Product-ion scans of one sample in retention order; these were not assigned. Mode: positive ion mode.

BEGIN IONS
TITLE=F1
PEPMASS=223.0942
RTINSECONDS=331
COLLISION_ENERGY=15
100.975 100
150.123 100
207.816 97
116.063 77
143.930 74
207.104 74
150.917 67
195.081 67
128.061 59
208.946 59
118.921 49
147.117 49
206.099 46
133.031 44
174.034 41
132.906 38
144.931 38
153.068 38
170.873 38
END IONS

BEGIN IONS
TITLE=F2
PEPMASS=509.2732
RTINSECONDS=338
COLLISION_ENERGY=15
509.273 100
206.062 6
219.071 6
309.084 5
142.079 5
296.980 5
335.190 5
252.294 4
165.058 4
329.877 4
461.707 3
462.538 3
311.271 3
369.062 3
420.859 3
188.156 3
242.950 3
373.100 3
144.093 3
287.998 3
215.106 3
141.105 3
179.036 3
186.056 2
297.168 2
444.039 2
254.112 2
478.370 2
END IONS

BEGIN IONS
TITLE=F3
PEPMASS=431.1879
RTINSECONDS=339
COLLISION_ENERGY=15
180.103 100
393.085 85
139.005 82
255.096 79
155.002 75
257.113 65
120.082 46
294.964 46
255.159 45
264.973 42
257.106 40
182.997 37
142.007 35
179.985 35
207.049 32
108.963 31
164.922 30
274.761 29
119.085 28
237.056 28
156.097 26
344.297 26
125.977 25
128.053 25
185.123 25
264.032 25
209.085 24
180.107 24
END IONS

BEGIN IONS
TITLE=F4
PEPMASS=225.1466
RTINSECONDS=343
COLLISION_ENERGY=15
182.081 100
114.988 97
103.056 86
160.992 77
100.112 74
133.000 74
183.944 69
164.962 69
169.075 66
111.891 60
123.041 57
119.081 54
168.059 54
142.088 50
127.057 49
129.024 46
129.072 46
149.909 45
167.071 43
141.067 40
END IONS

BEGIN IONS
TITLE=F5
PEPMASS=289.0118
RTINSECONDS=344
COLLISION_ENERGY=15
180.102 100
239.176 63
169.104 60
161.121 58
226.248 55
125.935 53
168.060 53
203.086 53
211.041 53
147.997 52
158.996 52
176.963 52
187.123 52
233.084 52
157.103 50
130.073 48
237.128 48
179.036 47
143.079 45
145.105 45
189.073 45
193.081 45
249.080 45
272.177 45
115.969 44
182.110 44
123.116 40
133.065 40
END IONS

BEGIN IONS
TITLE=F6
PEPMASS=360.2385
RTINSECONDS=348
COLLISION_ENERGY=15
131.086 100
249.130 97
145.102 87
164.085 81
277.143 77
173.132 65
160.993 62
107.086 58
232.075 54
302.073 51
317.175 51
342.103 51
139.004 48
113.939 46
159.052 46
167.043 46
218.046 46
292.975 46
134.106 43
157.102 43
175.147 43
209.058 43
227.139 43
212.960 42
215.052 42
299.851 41
214.203 39
351.091 39
END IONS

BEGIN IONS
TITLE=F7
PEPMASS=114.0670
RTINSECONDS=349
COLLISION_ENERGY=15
109.513 100
110.492 62
105.805 51
102.405 49
109.311 35
114.066 35
108.083 34
104.417 29
105.812 23
101.195 22
END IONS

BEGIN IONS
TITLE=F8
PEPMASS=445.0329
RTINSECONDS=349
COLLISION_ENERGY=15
114.067 100
115.070 7
END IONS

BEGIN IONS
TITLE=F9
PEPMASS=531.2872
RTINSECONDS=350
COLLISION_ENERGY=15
531.287 100
321.139 3
136.046 2
300.127 2
135.120 2
357.150 2
166.087 2
159.116 2
203.042 2
349.185 2
202.980 2
445.071 2
434.762 2
528.527 1
442.195 1
444.442 1
465.982 1
236.085 1
318.948 1
277.108 1
263.235 1
302.086 1
355.178 1
226.941 1
388.930 1
528.841 1
202.074 1
359.006 1
END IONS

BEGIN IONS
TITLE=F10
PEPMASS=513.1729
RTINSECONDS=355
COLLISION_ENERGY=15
513.173 100
198.965 66
371.074 50
387.069 33
369.061 19
343.078 18
242.954 16
242.960 9
343.085 8
338.166 7
339.250 6
387.059 6
344.082 5
277.144 5
372.078 5
303.813 5
328.062 4
310.057 4
309.103 4
287.133 4
337.158 4
289.102 4
180.103 4
224.943 4
327.090 4
345.082 3
436.176 3
391.004 3
END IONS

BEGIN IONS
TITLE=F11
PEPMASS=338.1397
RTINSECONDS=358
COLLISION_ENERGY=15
338.138 100
186.049 66
207.177 63
201.166 62
298.118 57
172.003 51
173.083 50
128.019 47
105.863 46
250.125 45
206.060 43
170.073 42
145.102 36
133.103 35
157.104 35
185.093 32
267.251 32
132.088 31
187.084 31
209.132 31
226.060 31
139.110 30
213.000 30
152.066 29
201.070 29
107.085 28
128.066 28
320.136 28
END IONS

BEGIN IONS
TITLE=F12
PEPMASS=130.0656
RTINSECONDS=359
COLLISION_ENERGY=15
130.067 100
116.063 32
128.065 18
100.958 16
102.048 15
103.059 14
104.058 13
103.052 11
128.052 10
128.047 9
END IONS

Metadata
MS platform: Waters SYNAPT G2-S
